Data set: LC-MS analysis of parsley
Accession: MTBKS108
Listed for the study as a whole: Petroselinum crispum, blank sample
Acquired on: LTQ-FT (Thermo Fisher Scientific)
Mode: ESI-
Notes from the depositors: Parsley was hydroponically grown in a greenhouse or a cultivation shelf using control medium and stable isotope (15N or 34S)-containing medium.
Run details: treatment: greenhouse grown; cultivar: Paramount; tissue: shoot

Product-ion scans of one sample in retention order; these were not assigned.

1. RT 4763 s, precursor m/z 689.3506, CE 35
Peak	Mass	abundance
1	235.1344	5
2	243.1032	1
3	253.0811	2
4	305.1745	3
5	343.3782	3
6	378.9056	2
7	397.1033	100
8	397.7162	3
9	415.1627	27
10	435.2819	1
11	487.2165	3
12	500.4072	3
13	511.2782	1
14	538.9435	1
15	561.5411	3
16	569.8129	1
17	581.0134	9
18	585.4540	2
19	587.0790	3
20	605.4917	3
21	606.9471	2
22	617.6315	2
23	621.0252	3
24	629.2503	10
25	634.6696	2
26	641.5635	2
27	642.8350	9
28	643.6443	2
29	645.4523	7
30	648.9218	1
31	651.1236	2
32	653.1914	42
33	668.0431	1
34	670.8249	9

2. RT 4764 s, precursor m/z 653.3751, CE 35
Peak	Mass	abundance
1	219.0573	1
2	236.1459	7
3	237.2053	1
4	247.0896	2
5	288.3012	4
6	289.2082	2
7	293.0253	2
8	303.0339	1
9	305.2086	12
10	306.2710	12
11	307.1672	2
12	323.0224	4
13	325.1812	2
14	379.9154	2
15	393.0557	2
16	397.0776	58
17	398.1870	88
18	399.2828	100
19	405.3885	4
20	415.2820	23
21	416.1942	28
22	417.2753	48
23	447.3398	2
24	449.3699	1
25	497.7878	2
26	507.5003	1
27	557.4033	1
28	570.9662	1
29	579.3798	1
30	588.9775	2
31	595.2448	2
32	609.5809	1
33	611.2654	2
34	619.5256	1
35	627.3266	2
36	637.2261	4

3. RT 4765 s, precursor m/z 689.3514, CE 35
Peak	Mass	abundance
1	235.0128	1
2	275.0074	1
3	287.0428	6
4	303.1613	2
5	305.2395	6
6	323.0991	1
7	397.1469	100
8	415.2299	18
9	427.3296	1
10	437.3098	1
11	451.5259	1
12	491.2437	3
13	525.3804	2
14	547.2555	2
15	555.4100	1
16	563.5936	3
17	581.1069	10
18	586.5147	2
19	587.4042	1
20	595.7828	2
21	605.0096	4
22	629.3714	2
23	642.5750	14
24	645.2597	3
25	645.8766	3
26	649.2466	2
27	653.1370	52
28	668.9984	5
29	671.5179	1
30	673.6536	2

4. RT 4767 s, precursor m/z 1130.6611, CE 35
Peak	Mass	abundance
1	561.5282	40
2	639.9229	44
3	649.6179	37
4	680.9600	49
5	733.1010	32
6	936.1327	43
7	966.5106	52
8	1012.6421	38
9	1085.5603	100
10	1113.1592	49

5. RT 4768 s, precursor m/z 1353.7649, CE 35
Peak	Mass	abundance
1	642.0846	100
2	1309.7006	92

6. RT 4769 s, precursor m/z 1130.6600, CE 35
Peak	Mass	abundance
1	652.1459	42
2	831.1187	100
3	877.2904	99
4	913.4852	39
5	1011.4094	71
6	1049.4802	39
7	1096.2866	47
8	1098.3821	100

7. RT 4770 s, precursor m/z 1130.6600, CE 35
Peak	Mass	abundance
1	477.0869	44
2	609.2773	73
3	663.7280	17
4	681.2052	30
5	855.7782	60
6	1006.1664	95
7	1017.0613	45
8	1063.9656	100
9	1103.9696	36

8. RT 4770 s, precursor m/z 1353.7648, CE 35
Peak	Mass	abundance
1	802.9617	96
2	909.2604	42
3	975.5740	100

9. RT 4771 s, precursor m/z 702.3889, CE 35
Peak	Mass	abundance
1	250.1955	9
2	279.3344	4
3	302.1457	7
4	324.0188	10
5	365.3267	9
6	385.9952	3
7	400.2574	2
8	446.1833	33
9	449.2756	8
10	463.9959	51
11	534.4804	6
12	540.6411	6
13	558.8911	2
14	578.1548	9
15	598.4668	12
16	615.8841	11
17	629.6290	5
18	634.4826	6
19	636.5228	8
20	639.3793	8
21	642.7097	5
22	644.3367	8
23	654.3725	3
24	656.1130	100
25	666.4714	9
26	680.8950	5
27	683.4897	6
28	684.4630	33
29	685.5197	11
30	688.3020	3

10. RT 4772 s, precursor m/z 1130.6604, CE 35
Peak	Mass	abundance
1	689.0054	28
2	747.0756	38
3	946.8938	56
4	1070.9341	100
5	1087.2744	40
6	1095.2085	23
7	1113.3018	18

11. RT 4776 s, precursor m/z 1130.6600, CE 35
Peak	Mass	abundance
1	655.2952	22
2	682.4473	17
3	803.6586	32
4	827.3638	20
5	980.1182	26
6	1040.5190	18
7	1069.6785	38
8	1111.9725	100
9	1114.3618	54

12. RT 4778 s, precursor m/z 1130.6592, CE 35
Peak	Mass	abundance
1	731.9587	73
2	780.5024	100
3	876.6753	54
4	902.8934	74

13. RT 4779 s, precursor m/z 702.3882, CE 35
Peak	Mass	abundance
1	254.9337	4
2	302.0475	4
3	372.1217	7
4	379.1232	5
5	397.4370	9
6	399.3364	39
7	400.1818	6
8	404.2512	5
9	440.9288	4
10	445.8881	13
11	464.0781	19
12	483.0656	19
13	491.2556	4
14	499.0300	9
15	528.1310	8
16	529.3015	4
17	571.1419	14
18	574.2311	4
19	585.4225	12
20	614.6022	6
21	620.7453	7
22	623.6821	5
23	624.7485	9
24	625.8460	5
25	630.4960	5
26	634.0547	5
27	637.1016	41
28	642.3293	5
29	656.2664	100
30	658.1251	4
31	671.7375	8
32	674.4196	13
33	680.6424	5
34	684.2213	31
35	685.7253	6
36	686.6868	10

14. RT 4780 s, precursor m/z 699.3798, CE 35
Peak	Mass	abundance
1	397.2272	10
2	415.1417	2
3	652.6360	10
4	653.2639	100

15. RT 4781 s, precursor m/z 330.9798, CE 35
Peak	Mass	abundance
1	119.0485	1
2	161.0380	2
3	180.9695	11
4	223.2350	1
5	232.9492	2
6	243.2916	3
7	254.2592	1
8	257.0999	1
9	259.1740	3
10	268.3383	2
11	271.2409	5
12	272.0872	2
13	273.1136	6
14	285.1957	1
15	286.6975	11
16	289.1120	4
17	303.3737	1
18	310.9818	2
19	312.3150	7
20	313.3248	100
21	316.1569	44

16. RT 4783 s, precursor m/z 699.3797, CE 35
Peak	Mass	abundance
1	397.1686	8
2	415.1511	1
3	653.2046	100

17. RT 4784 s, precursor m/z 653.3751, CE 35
Peak	Mass	abundance
1	235.1484	5
2	287.1358	4
3	305.1321	5
4	323.1152	1
5	397.2539	100
6	415.1582	32

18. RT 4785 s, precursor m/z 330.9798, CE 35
Peak	Mass	abundance
1	118.9546	1
2	148.9875	2
3	180.9953	5
4	257.0977	1
5	271.3336	4
6	272.3310	3
7	285.0828	3
8	287.1505	10
9	295.1009	2
10	311.0861	2
11	312.3463	14
12	313.2701	100
13	315.0561	7
14	316.1910	29
15	330.9839	4

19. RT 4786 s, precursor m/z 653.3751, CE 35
Peak	Mass	abundance
1	235.0383	7
2	253.2021	1
3	255.3129	1
4	287.1628	5
5	305.1292	5
6	323.1712	1
7	397.2305	100
8	415.2708	40
9	634.5739	1

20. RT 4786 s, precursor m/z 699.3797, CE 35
Peak	Mass	abundance
1	228.9954	1
2	239.0910	2
3	247.2852	1
4	253.1667	1
5	267.1744	1
6	277.0333	1
7	373.9400	2
8	396.9246	4
9	398.1094	11
10	407.9921	5
11	416.1958	3
12	423.4484	2
13	445.6546	1
14	447.4563	5
15	450.3804	3
16	455.7759	1
17	467.4315	2
18	513.2347	3
19	532.1227	2
20	552.1616	3
21	616.1860	2
22	637.3631	1
23	639.1465	1
24	653.5643	52
25	654.2326	100
26	655.5781	2
27	656.4697	3
28	681.2282	6
29	682.5026	3
30	683.4449	5

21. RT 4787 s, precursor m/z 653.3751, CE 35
Peak	Mass	abundance
1	220.7959	2
2	235.1640	11
3	245.2929	1
4	253.1631	5
5	256.3119	1
6	287.2352	8
7	288.1863	8
8	293.1565	2
9	305.0117	2
10	323.3771	2
11	324.0878	2
12	366.8737	4
13	397.1701	100
14	398.2420	92
15	415.2787	28
16	416.2536	46
17	420.0928	2
18	443.2401	3
19	447.3948	2
20	452.5333	2
21	464.2340	2
22	479.2321	2
23	481.1830	2
24	552.1612	2
25	578.4738	1
26	585.3010	3
27	586.0391	3
28	589.0560	3
29	594.4299	3
30	607.6236	2
31	608.4302	10
32	609.9601	5
33	618.2832	2
34	622.4934	5
35	627.1611	4
36	636.1275	2

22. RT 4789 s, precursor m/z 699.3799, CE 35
Peak	Mass	abundance
1	235.9528	2
2	358.2822	1
3	367.2908	2
4	369.0112	1
5	397.2162	2
6	416.2701	1
7	429.4061	1
8	445.4497	1
9	450.4588	2
10	498.1663	2
11	539.8940	3
12	559.3489	1
13	625.8824	2
14	631.4285	4
15	638.5165	1
16	639.3361	1
17	641.7265	1
18	653.5262	9
19	654.3160	100
20	656.2899	1
21	661.3038	1
22	664.1085	2
23	681.4890	7
24	682.1537	2
25	683.6579	3
26	684.5722	2
27	685.5225	2

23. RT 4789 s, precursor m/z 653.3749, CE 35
Peak	Mass	abundance
1	235.0473	18
2	248.2628	2
3	254.2736	2
4	255.0965	2
5	287.0719	5
6	288.3209	13
7	292.2065	9
8	292.9816	2
9	305.0253	11
10	397.2067	97
11	398.2773	100
12	415.2464	22
13	416.2230	27
14	417.2320	1
15	429.2934	3
16	447.2302	5
17	472.2808	5
18	521.1779	5
19	536.1624	3
20	539.7354	2
21	542.6401	2
22	562.6969	6
23	564.3696	1
24	569.1103	2
25	570.1869	4
26	585.9835	3
27	591.4136	1
28	594.4755	4
29	608.4531	10
30	609.6533	3
31	610.4694	12
32	613.3142	3
33	620.5676	1
34	626.8946	4
35	636.3309	5
36	638.2565	2

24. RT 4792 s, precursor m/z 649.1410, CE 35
Peak	Mass	abundance
1	266.8680	1
2	312.9847	2
3	323.2563	2
4	341.3617	2
5	391.4155	2
6	448.2075	2
7	477.4235	1
8	485.0828	1
9	497.1976	1
10	504.3593	1
11	519.4476	4
12	533.3491	2
13	541.0407	1
14	543.4020	1
15	547.0385	4
16	563.1366	2
17	573.4844	4
18	577.2527	1
19	588.3166	2
20	589.1984	6
21	603.0593	8
22	603.6631	2
23	605.1761	100
24	609.2472	3
25	612.5296	2
26	619.2104	2
27	628.8975	4
28	630.8661	5
29	631.4991	3

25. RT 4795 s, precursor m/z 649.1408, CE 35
Peak	Mass	abundance
1	327.1051	1
2	404.2189	1
3	463.2993	1
4	471.4244	2
5	479.5193	1
6	514.3768	1
7	523.2208	1
8	539.1779	1
9	546.5533	1
10	555.3828	2
11	558.4047	1
12	561.3594	1
13	562.9360	2
14	564.0320	1
15	567.3463	2
16	585.2769	2
17	586.9416	1
18	587.8572	1
19	588.6378	2
20	589.4710	1
21	603.5335	5
22	605.1843	100
23	606.0518	1
24	607.4681	2
25	610.2007	1
26	612.3488	1
27	621.2755	3
28	629.1414	1
29	630.2469	1
30	631.2198	4
31	634.9773	2
32	646.8029	1

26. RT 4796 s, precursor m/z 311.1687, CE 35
Peak	Mass	abundance
1	169.8635	5
2	182.9367	100
3	184.0121	12
4	197.0334	8
5	198.0862	3
6	211.1263	1
7	212.0071	2
8	225.0344	6
9	226.1041	3
10	239.2290	3
11	240.2171	2
12	247.1919	6
13	249.1589	3
14	253.3062	2
15	267.2296	8
16	268.1998	3
17	269.0974	3
18	283.3563	1
19	293.2996	20

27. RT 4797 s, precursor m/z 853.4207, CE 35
Peak	Mass	abundance
1	249.2792	4
2	379.1396	3
3	447.2368	3
4	513.1707	5
5	541.1993	8
6	605.4177	4
7	615.5292	4
8	679.0634	20
9	679.6937	3
10	695.7172	3
11	699.5168	6
12	705.3249	4
13	707.5085	4
14	717.3452	15
15	719.1506	9
16	731.6340	4
17	735.4476	63
18	737.4302	7
19	745.6689	9
20	747.5029	5
21	749.3988	13
22	753.4399	5
23	760.4301	5
24	763.2130	11
25	773.3149	27
26	775.3704	43
27	789.1893	4
28	791.4443	18
29	792.7729	13
30	793.4000	43
31	807.4248	3
32	809.3878	17
33	817.3586	20
34	823.4045	24
35	830.7673	4
36	835.3027	100

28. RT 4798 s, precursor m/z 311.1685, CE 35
Peak	Mass	abundance
1	170.1276	1
2	182.9588	100
3	183.9191	9
4	197.0565	5
5	198.0835	3
6	211.1393	2
7	225.0572	3
8	226.1205	3
9	239.2953	2
10	240.0851	1
11	243.0018	1
12	247.2274	5
13	253.2913	2
14	267.2573	4
15	268.0526	2
16	269.2750	3
17	293.2222	21

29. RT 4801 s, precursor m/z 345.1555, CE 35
Peak	Mass	abundance
1	101.0406	10
2	109.1033	3
3	112.9187	11
4	125.0902	3
5	145.0354	4
6	147.1597	6
7	158.8981	6
8	160.1068	3
9	161.0202	49
10	183.1809	100
11	201.1099	5
12	214.0190	3
13	216.1234	3
14	225.0829	2
15	229.2299	2
16	241.0371	4
17	257.3115	2
18	259.0165	2
19	259.9904	5
20	270.8878	5
21	273.3445	4
22	279.1224	2
23	280.9773	10
24	283.1090	7
25	285.2525	11
26	287.2319	8
27	295.2231	3
28	299.0186	8
29	301.1547	31
30	301.8190	3
31	302.7463	2
32	308.9385	5
33	311.3650	2
34	312.3364	3
35	327.1598	74
36	328.1820	20

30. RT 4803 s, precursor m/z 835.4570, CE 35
Peak	Mass	abundance
1	251.2988	2
2	260.2285	51
3	287.2143	2
4	298.9958	2
5	303.2708	17
6	321.2553	93
7	322.2463	3
8	329.0564	4
9	347.2320	8
10	497.2602	2
11	531.2252	2
12	539.8979	6
13	540.5406	2
14	554.2403	4
15	573.4308	4
16	582.4046	5
17	583.2742	3
18	587.9333	3
19	601.3025	8
20	661.5501	3
21	675.3293	3
22	731.5370	3
23	745.3232	13
24	755.5043	11
25	759.0082	3
26	761.3696	2
27	771.6562	5
28	773.4272	37
29	775.4930	77
30	789.3586	4
31	791.2502	30
32	799.1566	3
33	805.3244	24
34	816.8389	26
35	817.5253	100
36	818.5961	2

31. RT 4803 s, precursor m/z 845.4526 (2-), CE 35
Peak	Mass	abundance
1	323.9807	1
2	342.3323	1
3	396.6866	1
4	405.2961	1
5	415.1429	3
6	430.2353	3
7	515.2515	1
8	548.9456	2
9	567.3477	30
10	585.3828	76
11	683.3314	7
12	693.8664	3
13	780.9581	100
14	789.5721	1
15	801.0318	3
16	804.0927	1
17	825.2187	4
18	827.1890	5

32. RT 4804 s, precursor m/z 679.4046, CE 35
Peak	Mass	abundance
1	193.1632	3
2	211.1948	24
3	223.0194	4
4	234.8643	2
5	243.1482	2
6	249.1722	13
7	252.1815	4
8	370.8870	2
9	381.9987	3
10	391.3498	2
11	409.2972	6
12	421.0544	2
13	429.3384	18
14	433.4335	2
15	443.5164	3
16	447.3288	25
17	449.3104	3
18	487.3839	2
19	504.6530	8
20	529.3587	2
21	532.5550	2
22	563.3908	2
23	585.2737	6
24	593.3602	2
25	605.3912	2
26	606.1845	2
27	613.9372	3
28	614.8868	3
29	619.2830	2
30	625.5443	3
31	629.3646	2
32	633.0129	5
33	635.1974	100
34	643.4122	9
35	661.1680	8
36	661.7692	2

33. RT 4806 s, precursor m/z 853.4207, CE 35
Peak	Mass	abundance
1	442.1984	8
2	523.9324	6
3	541.1270	7
4	542.3606	6
5	546.2206	9
6	560.2316	7
7	561.0432	7
8	661.3819	6
9	697.1196	10
10	708.4693	8
11	718.4417	16
12	720.3764	7
13	732.5446	6
14	736.2833	65
15	738.3216	12
16	744.4388	11
17	748.7137	6
18	750.5342	24
19	753.5323	9
20	754.4584	19
21	764.3450	7
22	774.4044	15
23	776.3157	49
24	790.4651	7
25	792.5229	29
26	794.3139	45
27	806.4569	13
28	808.0766	35
29	808.8370	28
30	810.3338	29
31	813.2212	6
32	818.6793	21
33	824.5447	8
34	834.0161	9
35	835.3144	6
36	836.3451	100

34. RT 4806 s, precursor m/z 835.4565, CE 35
Peak	Mass	abundance
1	251.2129	1
2	260.1708	31
3	303.3098	13
4	321.2231	100
5	322.3535	2
6	329.0210	1
7	345.1905	1
8	347.2664	3
9	391.3722	1
10	469.1487	1
11	478.2310	1
12	527.6746	2
13	539.4771	10
14	554.0365	2
15	583.3660	8
16	601.4196	2
17	675.3219	5
18	728.5027	1
19	733.5011	3
20	735.5565	1
21	745.3616	7
22	747.6331	2
23	757.4691	3
24	761.4282	2
25	773.5216	17
26	775.4180	55
27	776.4640	3
28	779.3912	2
29	787.6319	2
30	789.8051	2
31	791.0766	6
32	791.6960	4
33	799.3640	5
34	805.5419	18
35	807.5844	1
36	817.4464	91

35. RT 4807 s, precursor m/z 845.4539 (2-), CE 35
Peak	Mass	abundance
1	261.2686	1
2	286.7684	1
3	291.0482	2
4	325.2723	1
5	331.3281	4
6	397.0403	8
7	405.4319	3
8	415.1934	2
9	422.9456	2
10	478.4183	2
11	514.3670	1
12	521.6150	1
13	524.5742	2
14	531.0936	2
15	567.3879	23
16	583.2961	2
17	585.3685	84
18	643.1791	1
19	665.2414	4
20	736.9349	1
21	760.7999	5
22	779.2955	2
23	781.0121	100
24	799.2949	2
25	800.9061	10
26	813.3500	3
27	825.0015	2
28	826.2742	2
29	827.3105	22
30	834.8555	2

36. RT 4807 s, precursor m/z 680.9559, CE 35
Peak	Mass	abundance
1	211.2672	37
2	212.2597	16
3	249.0861	20
4	256.1172	8
5	281.1324	13
6	315.1848	9
7	319.0500	37
8	339.3577	8
9	386.8425	8
10	418.7996	7
11	420.0842	7
12	429.4895	9
13	430.7236	31
14	431.4865	12
15	445.2660	6
16	448.0997	10
17	449.4457	17
18	473.4487	11
19	486.0780	7
20	488.7723	7
21	493.6548	7
22	530.9717	9
23	549.7172	10
24	612.4688	12
25	617.4216	6
26	621.4883	8
27	623.2403	10
28	634.6188	13
29	636.0561	100
30	636.9618	40
31	637.6993	15
32	638.9362	6
33	644.2664	9
34	653.5881	6
35	662.7657	36
36	663.6166	16

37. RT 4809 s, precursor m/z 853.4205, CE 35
Peak	Mass	abundance
1	310.0703	6
2	442.1712	5
3	455.1335	4
4	486.0071	11
5	488.5807	4
6	570.3059	7
7	680.2420	19
8	700.5225	5
9	708.3121	13
10	718.2885	9
11	722.4687	7
12	731.3470	5
13	736.4016	34
14	738.5223	5
15	744.1642	6
16	750.6888	12
17	752.1144	6
18	753.4684	4
19	754.6983	7
20	756.4868	5
21	762.7834	4
22	763.6656	4
23	764.3874	19
24	774.3737	34
25	776.4400	35
26	789.8154	4
27	792.4720	32
28	793.4691	11
29	794.2599	13
30	808.3062	14
31	810.4742	43
32	818.4569	13
33	821.5786	3
34	824.2700	25
35	825.9745	16
36	836.2784	100

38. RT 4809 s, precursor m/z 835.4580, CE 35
Peak	Mass	abundance
1	235.2584	3
2	251.2571	2
3	261.2700	5
4	288.2695	2
5	299.0696	1
6	304.1984	4
7	321.2771	44
8	322.2784	33
9	390.2219	2
10	524.1462	4
11	540.5233	3
12	559.3298	2
13	583.3414	2
14	601.3804	1
15	616.1497	2
16	656.5596	3
17	668.5037	1
18	675.7056	1
19	676.5222	3
20	732.5002	2
21	762.1707	1
22	774.4504	3
23	776.2905	13
24	778.5767	2
25	788.7177	1
26	790.6151	6
27	792.5389	10
28	800.5472	2
29	806.4019	5
30	809.2313	1
31	814.2075	2
32	818.4155	100

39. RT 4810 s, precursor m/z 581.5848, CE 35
Peak	Mass	abundance
1	280.9318	28
2	304.0853	13
3	318.8400	22
4	331.0530	39
5	344.2627	10
6	358.0968	11
7	373.2493	15
8	377.2659	11
9	381.1104	26
10	399.1857	26
11	403.2810	12
12	417.4574	10
13	430.9612	23
14	451.5071	15
15	468.2012	10
16	474.1274	18
17	481.4525	12
18	484.2250	19
19	501.2919	16
20	505.4283	24
21	517.7125	12
22	519.6910	12
23	521.1816	14
24	523.5319	13
25	529.4760	22
26	535.2962	65
27	537.1204	55
28	538.2746	29
29	541.9810	28
30	545.2368	69
31	546.3790	11
32	551.5231	21
33	553.7363	23
34	558.4424	12
35	560.2469	20
36	563.4741	100

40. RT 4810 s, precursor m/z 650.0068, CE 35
Peak	Mass	abundance
1	267.2560	6
2	289.0692	8
3	312.1927	18
4	332.7715	6
5	349.2494	26
6	359.2460	8
7	400.2274	10
8	441.2367	11
9	482.1649	18
10	483.3497	53
11	491.1272	9
12	503.2283	7
13	505.3710	9
14	532.5263	6
15	545.8137	8
16	555.5966	7
17	557.1924	6
18	560.4772	25
19	565.2748	6
20	565.9873	12
21	575.6414	8
22	576.6232	19
23	589.3482	33
24	590.0499	17
25	601.5966	8
26	603.2892	17
27	605.3270	69
28	606.0193	100
29	607.1743	16
30	612.7453	8
31	614.1298	24
32	616.2693	6
33	617.1959	7
34	619.9809	12
35	631.5176	67
36	632.6277	20
